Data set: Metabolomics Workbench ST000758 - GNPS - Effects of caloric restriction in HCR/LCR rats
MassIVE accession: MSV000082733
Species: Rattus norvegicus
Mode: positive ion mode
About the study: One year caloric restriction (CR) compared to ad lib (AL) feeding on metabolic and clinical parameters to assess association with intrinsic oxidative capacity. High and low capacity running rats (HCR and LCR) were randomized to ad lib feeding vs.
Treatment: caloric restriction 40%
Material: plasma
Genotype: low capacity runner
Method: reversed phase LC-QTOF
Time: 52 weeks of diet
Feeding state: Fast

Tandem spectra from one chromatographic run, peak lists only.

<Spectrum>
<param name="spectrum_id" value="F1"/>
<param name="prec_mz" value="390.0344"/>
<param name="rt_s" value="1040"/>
<Mz>88.1140 102.1312 149.0212 149.0448 181.0144 223.0612 255.0363 263.2405 276.8886 294.9010 297.0800 303.9748 346.0180 349.0563 355.0693 355.2473 355.2825 373.0920 373.1915 373.2386 373.2659 373.3094</Mz>
<relInt>379 115 77 154 221 113 111 113 252 152 174 242 70 130 297 238 999 171 73 73 171 549</relInt>
</Spectrum>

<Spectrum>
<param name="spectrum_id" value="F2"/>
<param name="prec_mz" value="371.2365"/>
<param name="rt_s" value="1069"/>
<Mz>59.0639 88.1144 129.0529 164.9513 166.9513 184.9623 194.9564 212.9359 223.0012 241.1934 266.9743 268.2607 268.9773 275.2848 296.8676 335.2202 336.2396 353.9352 354.2326 354.3642 354.3801 371.2400</Mz>
<relInt>94 16 46 31 101 43 44 20 18 21 57 26 490 22 18 27 20 25 20 46 31 999</relInt>
</Spectrum>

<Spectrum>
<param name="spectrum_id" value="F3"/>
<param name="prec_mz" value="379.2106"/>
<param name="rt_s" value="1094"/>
<Mz>98.9768 149.0241 154.9332 172.9413 196.9400 214.9533 232.9622 256.9633 257.0037 257.9660 258.9475 258.9644 274.9774 275.0130 276.9509 276.9707 293.0266 300.9886 318.9626 360.9308 362.3170 379.2117</Mz>
<relInt>40 136 71 165 41 999 209 244 130 51 48 211 40 161 78 120 67 49 97 38 61 99</relInt>
</Spectrum>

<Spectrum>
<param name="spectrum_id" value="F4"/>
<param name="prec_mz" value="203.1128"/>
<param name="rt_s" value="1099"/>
<Mz>77.0433 82.9996 101.0095 102.0100 105.0688 111.0096 119.0202 123.0786 125.0151 125.0289 140.0785 143.0202 143.0558 151.0704 161.0292 161.0420 161.0651 161.0957 161.9675 173.1076 185.0892 186.1092</Mz>
<relInt>17 465 999 19 19 80 189 42 53 42 45 324 430 35 128 88 280 56 60 25 103 90</relInt>
</Spectrum>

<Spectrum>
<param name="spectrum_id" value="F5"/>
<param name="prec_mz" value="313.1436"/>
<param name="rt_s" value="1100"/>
<Mz>57.0735 65.0429 88.0739 91.0553 141.1248 149.0226 155.0268 205.0840 210.9227 234.9107 239.0730 277.2190 295.1970 295.2181 296.1927 296.2297 313.1426</Mz>
<relInt>23 16 28 691 12 999 13 187 117 15 62 84 17 184 52 144 374</relInt>
</Spectrum>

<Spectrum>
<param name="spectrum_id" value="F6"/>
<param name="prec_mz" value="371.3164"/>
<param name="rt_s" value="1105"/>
<Mz>59.0636 88.1139 101.0584 111.0433 129.0544 166.9531 194.9600 241.1777 259.1945 266.9960 267.0062 268.2599 268.9770 277.2063 311.1831 326.9099 353.2614 353.2874 354.3358 354.3726 354.3902 371.3205</Mz>
<relInt>587 105 162 266 287 290 117 152 135 206 115 379 609 140 124 101 132 119 580 211 158 999</relInt>
</Spectrum>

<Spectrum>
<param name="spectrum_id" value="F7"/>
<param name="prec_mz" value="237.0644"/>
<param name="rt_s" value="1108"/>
<Mz>54.9875 56.9676 71.9536 88.1138 98.9759 99.0130 116.9676 116.9855 117.0233 157.0519 158.9960 159.0317 159.0699 175.0667 177.0070 177.0436 177.0807 195.0364 219.0144 219.0524 219.0897 219.1283</Mz>
<relInt>26 28 21 30 999 16 93 77 22 11 581 286 30 18 157 96 18 105 59 121 42 14</relInt>
</Spectrum>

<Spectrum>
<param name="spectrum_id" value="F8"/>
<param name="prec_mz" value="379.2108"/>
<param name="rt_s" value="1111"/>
<Mz>149.0236 154.9302 172.9433 196.9458 214.9535 216.9586 230.9004 230.9823 232.9637 256.8806 256.9646 257.0009 257.9675 258.9554 260.9599 274.9785 275.0112 276.9535 276.9735 293.0242 319.0115 379.2151</Mz>
<relInt>239 56 120 73 999 36 36 37 229 44 313 101 39 249 32 92 125 74 52 45 46 59</relInt>
</Spectrum>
